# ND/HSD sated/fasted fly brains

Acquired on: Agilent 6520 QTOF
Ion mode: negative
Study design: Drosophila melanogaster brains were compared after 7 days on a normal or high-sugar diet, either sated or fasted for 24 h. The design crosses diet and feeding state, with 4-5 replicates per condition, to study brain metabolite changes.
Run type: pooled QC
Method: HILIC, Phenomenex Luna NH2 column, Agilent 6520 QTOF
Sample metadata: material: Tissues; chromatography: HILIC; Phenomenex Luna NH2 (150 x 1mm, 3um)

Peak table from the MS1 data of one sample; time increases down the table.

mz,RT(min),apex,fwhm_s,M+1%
550.766,2.58,1.0e3,16,40
432.832,2.58,9.4e2,15,-
159.084,2.58,8.7e2,12,-
1034.990,2.60,2.2e3,28,-
1030.013,2.60,1.5e3,38,-
983.996,2.60,1.5e3,29,-
233.058,2.60,8.0e2,9,-
908.054,2.60,7.5e2,25,-
605.996,2.60,7.1e2,26,-
354.855,2.61,2.4e3,19,-
691.975,2.61,1.8e3,32,-
379.248,2.61,1.5e3,15,41
807.992,2.61,1.1e3,18,-
319.151,2.61,9.7e2,23,-
697.472,2.61,9.1e2,14,-
152.041,2.61,8.5e2,19,-
292.230,2.61,7.0e2,7,-
396.864,2.63,2.6e3,15,35
353.857,2.63,2.5e3,17,-
567.119,2.63,1.1e3,16,-
201.114,2.63,9.2e2,16,-
313.987,2.63,6.9e2,17,-
997.013,2.65,2.7e3,18,20
115.076,2.65,2.5e3,19,-
173.956,2.65,1.5e3,10,-
367.356,2.65,1.4e3,18,-
727.990,2.65,1.3e3,20,-
1010.025,2.65,1.3e3,23,-
1015.986,2.65,1.2e3,21,-
706.994,2.65,8.7e2,25,-
404.979,2.65,8.7e2,18,-
688.538,2.66,2.2e3,5,-
241.217,2.66,1.5e3,20,-
116.928,2.66,1.3e3,16,-
396.218,2.66,1.2e3,9,-
120.039,2.66,1.0e3,24,-
173.075,2.66,7.8e2,7,-
213.184,2.66,7.8e2,25,-
337.210,2.66,7.7e2,19,-
199.168,2.68,2.8e3,21,-
